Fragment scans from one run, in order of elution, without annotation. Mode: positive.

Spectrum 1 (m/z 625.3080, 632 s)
90.977	4
123.042	3
132.987	2
158.961	6
163.069	4
181.083	2
211.096	5
216.920	11
221.111	2
226.952	11
309.131	3
311.143	2
323.149	2
413.979	3
415.975	2
475.995	3
477.983	4
540.005	11
558.013	5
622.026	100
623.032	20
625.312	2

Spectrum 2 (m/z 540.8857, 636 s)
90.974	7
123.037	11
132.987	6
158.962	16
181.086	10
195.098	15
200.950	100
209.078	11
216.921	8
223.096	11
226.951	9
237.107	7
251.125	11
279.118	6
281.095	6
295.111	9
307.151	7
336.922	14
366.204	6
538.263	10
539.248	12
539.287	27

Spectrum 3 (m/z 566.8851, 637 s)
90.975	6
123.042	9
137.060	11
158.965	17
175.030	8
181.081	9
200.952	7
209.081	15
216.920	10
226.951	100
237.110	17
267.117	10
294.934	9
295.088	6
295.118	10
296.150	6
319.221	6
337.161	6
362.931	9
451.245	7
564.286	9
565.302	11

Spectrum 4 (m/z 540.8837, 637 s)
123.040	17
137.057	12
181.082	11
193.082	7
197.079	14
200.950	100
218.918	6
226.950	8
237.108	19
253.105	12
267.122	9
291.152	6
293.181	7
294.141	7
311.140	7
325.161	6
336.929	18
353.152	6
538.269	6
538.844	8
539.238	16
539.279	18

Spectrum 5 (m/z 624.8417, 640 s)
90.977	2
123.039	6
132.985	3
137.058	2
158.966	3
200.950	5
216.924	5
218.919	3
226.951	9
237.107	3
252.881	2
311.149	2
335.184	2
367.168	2
455.989	3
477.984	4
540.005	13
558.022	4
622.029	100
623.029	17
623.301	2

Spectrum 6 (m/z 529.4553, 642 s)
64.977	5
90.976	27
123.040	12
137.055	6
158.963	14
162.997	6
163.075	4
179.068	8
181.084	5
184.888	5
197.077	5
200.952	15
209.076	6
226.949	13
237.113	8
251.125	5
253.103	7
293.131	4
293.176	5
526.285	5
527.445	7
529.458	100

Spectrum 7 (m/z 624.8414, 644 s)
90.976	2
123.043	6
158.961	4
163.074	4
195.095	3
197.076	4
200.952	3
216.923	6
218.918	6
221.110	3
226.952	14
237.110	4
293.137	3
309.131	2
311.147	2
352.894	3
477.986	5
540.002	11
541.015	2
558.011	3
622.028	100
623.034	19

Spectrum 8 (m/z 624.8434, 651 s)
80.948	2
123.039	5
158.963	6
181.086	3
193.083	3
197.079	2
200.951	4
211.097	3
216.921	6
218.918	3
226.951	14
237.108	4
251.121	4
329.957	2
393.967	3
475.999	3
477.990	5
540.006	12
541.005	2
622.030	100
622.366	2
623.034	23

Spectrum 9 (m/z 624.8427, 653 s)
90.977	4
123.041	3
137.057	3
158.965	2
195.094	2
216.922	9
218.920	2
226.951	9
267.119	2
393.972	4
413.974	4
455.988	4
475.997	5
477.988	5
540.009	12
558.018	6
622.029	100
623.034	15

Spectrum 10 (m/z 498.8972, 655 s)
90.975	22
121.061	7
123.041	7
137.055	11
158.964	58
165.047	5
181.084	9
197.079	7
216.921	5
226.950	100
235.130	4
237.109	9
251.122	8
253.102	9
295.148	5
296.156	4
311.141	10
351.183	5
362.922	8
496.211	4
497.233	16
497.275	11

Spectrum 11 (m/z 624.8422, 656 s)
90.977	3
123.042	2
137.053	2
158.963	3
181.080	3
200.952	3
216.922	4
218.918	3
226.952	11
237.108	2
253.101	2
540.006	10
541.019	2
558.010	3
622.028	100
623.029	17

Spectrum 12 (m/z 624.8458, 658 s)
90.976	4
123.038	3
158.964	6
193.083	2
195.098	2
200.950	5
211.094	2
216.922	10
218.915	2
226.951	14
237.108	2
281.138	2
295.152	2
323.140	2
420.890	3
455.988	4
477.991	3
540.001	6
541.010	3
558.018	5
622.029	100
623.033	20

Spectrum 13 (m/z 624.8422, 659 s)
80.947	3
90.976	5
123.040	3
158.965	9
177.092	2
195.096	3
197.080	3
211.093	4
216.919	9
218.921	4
223.093	3
226.951	22
239.090	3
293.129	2
393.970	3
413.979	3
478.000	5
540.005	11
558.012	5
621.410	3
622.027	100
623.029	19

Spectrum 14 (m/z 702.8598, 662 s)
90.977	18
123.039	9
139.072	7
158.964	24
164.076	7
191.065	6
195.100	12
197.079	9
200.952	11
209.076	7
216.923	13
226.951	100
227.950	6
323.142	9
362.927	16
369.189	6
397.180	6
412.207	5
430.913	9
437.196	5
681.113	5
699.413	6

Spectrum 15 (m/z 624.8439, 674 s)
90.977	4
123.040	3
158.963	8
216.922	9
225.108	2
226.950	18
237.107	3
253.102	2
269.937	3
331.951	2
393.966	2
477.985	4
540.006	7
541.008	2
558.016	5
622.029	100
623.028	16

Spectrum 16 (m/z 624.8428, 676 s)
90.976	5
121.060	3
123.042	5
124.046	5
158.963	7
162.997	2
195.100	4
200.951	5
216.921	12
218.920	5
226.951	15
251.125	3
271.113	2
311.145	3
323.145	3
393.984	3
455.993	3
477.987	8
540.008	14
558.016	5
622.029	100
623.029	20

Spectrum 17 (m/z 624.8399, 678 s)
90.976	4
123.041	6
137.054	2
158.963	7
195.096	2
200.950	2
209.082	4
216.921	10
218.920	3
226.951	22
237.111	4
255.124	2
295.154	2
323.152	2
352.895	3
420.881	2
455.993	3
477.998	3
540.002	8
558.018	4
622.030	100
623.033	13

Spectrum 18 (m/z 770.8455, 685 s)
90.976	9
123.041	16
125.022	6
137.059	6
158.962	20
195.099	6
200.951	7
209.080	8
216.924	17
218.922	9
226.951	100
237.112	8
267.126	6
281.137	8
294.935	19
295.148	11
298.970	8
352.901	6
362.921	26
430.913	23
498.900	7
767.746	10

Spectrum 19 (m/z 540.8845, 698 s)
123.039	12
158.961	7
181.082	6
195.100	6
200.952	100
216.923	7
218.919	6
223.093	5
226.951	10
251.123	6
253.142	5
268.961	5
293.169	4
295.150	15
296.154	7
297.132	5
311.294	4
336.926	49
407.206	6
425.217	6
538.294	7
539.287	24

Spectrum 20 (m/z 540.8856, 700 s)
64.977	6
123.041	11
137.058	6
138.065	5
197.083	6
200.951	100
209.078	4
221.111	7
226.954	7
235.127	5
237.105	7
253.106	7
279.123	7
279.159	5
309.164	5
311.146	5
336.926	26
409.192	6
467.249	5
471.222	6
538.277	7
539.283	21

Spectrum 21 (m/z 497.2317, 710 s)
83.060	12
90.976	94
123.041	22
137.057	17
158.963	100
165.054	6
177.089	7
197.077	14
209.073	6
226.950	72
227.960	6
237.109	12
239.089	6
267.123	7
293.130	7
295.151	9
318.800	10
323.144	10
329.933	6
439.235	8

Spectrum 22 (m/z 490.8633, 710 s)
80.948	9
90.976	26
137.058	7
158.962	23
177.088	8
193.088	12
210.083	8
216.922	59
218.920	22
226.949	100
251.085	7
265.107	6
270.975	6
277.176	9
295.147	6
310.841	6
319.180	7
322.167	6
353.118	6
403.277	6
489.207	6
489.279	16

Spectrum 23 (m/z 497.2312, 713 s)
83.062	8
90.976	56
123.041	16
158.963	100
162.999	6
163.070	6
179.065	6
181.083	15
195.098	6
205.081	7
226.949	39
227.955	6
235.132	7
251.128	7
253.102	8
279.121	7
279.154	7
295.155	8
318.797	6
336.799	6
367.171	7
495.251	8

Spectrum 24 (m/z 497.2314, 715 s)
83.058	9
90.976	100
123.040	18
137.056	10
158.963	84
159.962	7
177.092	12
179.068	8
179.107	6
193.079	7
195.063	6
195.099	9
209.078	11
226.951	61
237.109	12
267.118	9
293.137	5
295.150	5
309.166	16
311.192	5
318.787	6
367.172	9

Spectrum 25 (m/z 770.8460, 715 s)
90.976	6
123.039	11
158.964	10
193.086	8
195.098	7
200.952	4
209.080	5
216.923	5
223.096	6
226.952	100
237.119	6
267.117	5
294.940	13
295.159	4
311.154	5
336.930	6
362.927	20
368.881	6
430.915	22
432.919	4
579.317	5
767.744	6

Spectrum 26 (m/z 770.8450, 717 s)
90.977	13
123.039	11
137.057	7
158.964	7
209.077	5
216.920	16
223.094	6
226.951	100
227.955	9
233.081	5
237.109	9
251.125	9
255.120	6
267.118	6
283.111	6
295.147	6
336.927	6
362.927	25
430.913	21
437.190	6
499.248	6
767.722	6

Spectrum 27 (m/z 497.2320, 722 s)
83.064	8
90.976	92
113.059	6
122.066	7
123.041	15
132.986	8
158.962	100
179.064	10
181.091	6
193.081	9
197.078	7
209.078	13
221.113	8
226.952	41
227.952	9
237.107	9
253.108	8
253.149	6
311.147	12
349.174	10
425.220	6
495.281	6

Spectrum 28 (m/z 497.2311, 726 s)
90.976	82
121.062	13
123.039	14
137.056	7
139.076	7
158.962	100
164.078	6
165.052	6
177.091	9
188.927	6
193.084	8
211.093	9
226.952	54
237.113	8
239.088	6
253.104	10
261.031	6
277.139	6
307.147	10
351.173	6
495.282	8
497.229	7

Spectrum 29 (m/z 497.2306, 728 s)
83.062	7
90.976	67
121.061	7
123.040	19
158.963	100
159.967	16
162.995	9
177.090	8
179.070	10
181.083	13
194.090	6
195.095	6
197.111	6
226.952	45
231.065	8
237.109	7
247.090	7
251.123	8
307.151	9
309.125	7
309.168	6
495.254	7

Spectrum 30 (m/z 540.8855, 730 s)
64.976	18
123.040	18
124.049	11
158.962	7
179.105	13
181.086	12
193.083	17
195.096	8
200.951	100
216.925	7
221.115	9
226.954	11
237.110	8
256.264	26
274.153	6
279.117	7
281.095	8
283.267	9
295.153	8
311.293	14
351.174	6
539.282	13

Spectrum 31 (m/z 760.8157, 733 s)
90.976	7
137.057	7
158.962	9
216.920	44
218.917	13
226.951	100
285.004	5
294.936	5
298.970	7
311.139	5
325.162	7
336.922	8
352.894	21
362.924	17
363.929	5
420.879	13
422.871	6
430.915	9
472.912	6
757.384	7
758.418	5
758.693	7

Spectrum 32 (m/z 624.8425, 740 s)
90.974	8
123.041	7
158.963	15
179.068	4
200.952	6
216.920	17
218.919	5
221.118	4
226.951	32
249.110	3
352.895	5
393.969	4
395.168	3
415.972	3
455.981	4
475.999	3
540.007	13
558.013	6
621.378	3
621.421	3
622.028	100
623.034	17

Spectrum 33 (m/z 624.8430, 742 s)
90.974	3
121.061	3
123.040	5
137.056	4
158.963	11
165.055	3
177.096	2
200.952	7
216.923	15
218.919	4
226.949	27
295.163	3
348.187	2
415.970	2
455.982	4
475.992	3
477.991	3
540.007	11
558.017	4
621.366	2
622.029	100
623.029	15

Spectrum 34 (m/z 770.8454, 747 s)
81.032	4
90.977	7
123.040	18
137.055	5
158.963	20
181.083	5
195.099	7
197.080	5
200.950	9
216.918	7
226.950	100
235.093	4
237.116	5
294.938	6
297.141	4
336.925	5
362.927	24
363.932	4
423.225	4
430.913	16
767.629	5
767.698	4

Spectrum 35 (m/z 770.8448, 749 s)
123.041	5
137.057	11
158.965	7
195.099	4
197.077	4
200.953	4
205.046	5
216.920	4
218.924	6
226.950	100
237.109	7
253.139	4
293.137	4
294.938	6
311.138	4
362.929	20
363.925	4
377.158	4
430.912	15
431.913	3
436.859	3
495.195	4

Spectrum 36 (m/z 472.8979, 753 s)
64.977	6
71.048	5
90.977	5
121.062	6
123.040	13
124.042	5
138.064	7
197.080	11
200.951	100
207.096	5
223.098	7
237.109	11
267.119	7
271.128	5
285.124	6
336.924	7
470.279	7
471.192	9
471.338	8

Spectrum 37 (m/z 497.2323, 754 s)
83.061	8
90.976	100
121.063	6
123.041	23
137.059	8
158.963	82
163.073	6
179.107	8
193.080	11
209.082	7
209.117	5
211.093	5
226.951	76
235.131	8
237.109	11
253.102	6
267.120	7
309.134	5
309.160	5
336.797	5
495.254	9
495.301	5

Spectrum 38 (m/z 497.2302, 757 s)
83.058	7
90.976	73
123.042	24
137.058	9
153.056	7
158.963	100
162.997	8
164.076	7
165.049	6
177.086	17
179.067	7
197.077	7
209.078	12
226.950	43
235.091	8
237.106	22
251.124	8
253.105	7
262.115	7
295.113	6
318.791	9
495.298	7

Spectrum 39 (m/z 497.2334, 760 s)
83.060	11
90.976	99
123.041	35
137.055	7
158.961	100
177.087	17
179.103	10
181.085	10
191.065	10
193.085	7
195.099	19
209.083	11
223.092	18
226.950	81
227.958	10
235.091	7
237.110	14
249.107	7
275.157	8
318.788	11
367.169	8
495.263	9

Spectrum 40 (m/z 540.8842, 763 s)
64.977	17
123.042	27
132.987	9
158.962	10
163.073	7
179.065	7
181.084	13
193.080	10
195.098	13
197.074	9
200.952	100
209.077	7
223.092	10
226.949	9
235.133	7
237.112	7
251.126	7
253.134	7
256.265	9
295.154	12
538.249	7
539.286	14

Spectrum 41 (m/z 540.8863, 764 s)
90.978	10
123.041	17
137.058	11
146.994	6
158.964	10
163.074	7
195.101	8
197.109	7
200.951	100
209.076	9
211.090	8
216.924	7
226.953	15
237.109	8
256.258	16
284.284	6
293.129	7
311.295	16
336.928	9
538.263	8
539.242	9
539.280	8

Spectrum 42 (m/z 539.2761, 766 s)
103.013	7
123.040	23
137.056	7
165.053	6
181.083	16
193.087	11
195.097	6
200.951	100
201.956	8
209.074	8
216.928	8
223.097	6
256.263	15
282.130	6
282.276	6
295.114	8
311.146	9
311.292	11
351.175	10
407.201	10
537.259	8
539.272	7

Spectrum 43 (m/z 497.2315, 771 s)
90.976	59
123.041	12
132.987	6
158.963	100
165.048	11
179.068	13
181.081	8
191.109	6
205.086	6
223.097	6
226.950	57
227.954	6
235.132	8
237.109	7
251.086	6
251.122	5
253.100	10
293.095	8
353.180	5
365.168	5
408.762	5
495.258	7

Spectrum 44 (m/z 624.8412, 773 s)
90.976	5
123.040	5
137.058	5
158.963	7
175.033	4
181.084	3
200.951	6
216.921	14
218.917	4
226.950	23
227.954	3
295.149	3
309.170	2
325.162	2
393.975	4
413.973	2
476.000	2
477.991	4
538.005	2
540.005	8
622.029	100
623.031	14

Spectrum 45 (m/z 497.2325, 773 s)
90.976	69
97.065	7
121.061	7
123.039	8
139.071	6
158.963	100
163.067	5
179.070	9
179.104	6
181.083	6
197.078	5
209.077	7
226.949	53
235.131	6
236.131	5
237.115	9
239.087	5
253.097	7
294.133	5
351.173	8
495.250	6
495.293	6

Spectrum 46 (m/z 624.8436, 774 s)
80.947	3
90.976	5
123.042	6
158.963	7
193.082	4
200.952	3
216.922	14
218.919	2
226.951	17
237.109	3
287.942	2
293.165	3
295.148	2
352.895	2
393.970	2
477.998	3
540.005	9
558.014	3
621.416	3
622.030	100
623.030	14

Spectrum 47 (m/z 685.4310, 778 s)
83.061	2
123.040	6
151.069	2
158.963	5
177.086	2
195.097	2
200.951	4
216.923	11
218.925	2
226.950	15
227.952	2
235.126	2
237.112	2
253.106	2
263.126	2
268.944	2
293.167	2
336.928	2
339.140	2
362.923	3
683.620	4
685.436	100

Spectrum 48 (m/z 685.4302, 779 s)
62.983	1
80.949	2
90.978	2
121.063	2
123.040	2
137.059	2
158.962	3
162.994	2
179.067	1
200.953	2
216.925	7
218.921	2
223.090	1
226.950	12
235.097	2
235.131	2
237.106	2
267.092	1
352.896	1
393.194	2
683.628	3
685.436	100

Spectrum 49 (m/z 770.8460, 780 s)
123.041	9
158.961	15
200.950	12
216.927	4
218.919	8
226.951	100
227.954	8
239.123	5
253.101	4
263.122	7
279.118	6
283.114	5
294.938	17
295.947	4
319.141	4
323.144	4
336.929	5
362.922	32
371.164	4
388.848	4
430.916	18
498.905	4

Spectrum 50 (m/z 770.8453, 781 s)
90.975	11
123.046	4
158.963	18
165.051	5
181.081	5
195.101	7
200.953	6
226.950	100
237.108	5
253.101	4
254.145	5
294.936	4
297.134	4
298.968	4
336.924	7
362.925	49
379.140	4
394.889	5
404.916	4
430.910	32
431.914	6
498.898	11

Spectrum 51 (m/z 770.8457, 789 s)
90.977	3
158.963	13
226.950	100
227.952	4
294.936	7
362.925	39
363.927	2
430.912	22
431.920	2
498.900	8
566.893	5

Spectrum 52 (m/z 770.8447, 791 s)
90.976	4
158.963	10
226.951	100
227.956	5
294.938	10
362.926	44
363.932	2
430.913	34
498.906	5
566.890	3

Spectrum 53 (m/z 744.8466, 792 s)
123.041	4
158.965	10
164.086	3
195.095	2
200.951	100
201.958	4
203.094	2
216.921	3
226.950	31
268.938	5
336.927	81
337.926	3
362.933	7
378.925	4
404.914	30
405.916	3
430.912	4
472.900	15
540.879	5
582.875	3

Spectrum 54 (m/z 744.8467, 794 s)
90.975	9
158.962	14
181.079	4
200.952	92
226.951	19
268.939	4
271.080	3
280.892	5
294.945	3
323.145	4
336.926	100
337.930	5
404.911	38
430.915	3
442.867	4
446.901	4
472.905	13
540.883	3
582.878	3
650.860	3

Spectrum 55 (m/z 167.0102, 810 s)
70.963	5
71.931	6
72.937	10
83.933	5
84.959	100
100.944	7
112.955	19

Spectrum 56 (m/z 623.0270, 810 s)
331.952	10
351.961	10
393.975	16
413.981	4
415.972	8
455.983	16
457.983	7
475.995	12
477.989	28
540.005	96
541.011	10
558.014	30
559.019	5
623.031	100

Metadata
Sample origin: Homo sapiens
Instrument: maXis
Sample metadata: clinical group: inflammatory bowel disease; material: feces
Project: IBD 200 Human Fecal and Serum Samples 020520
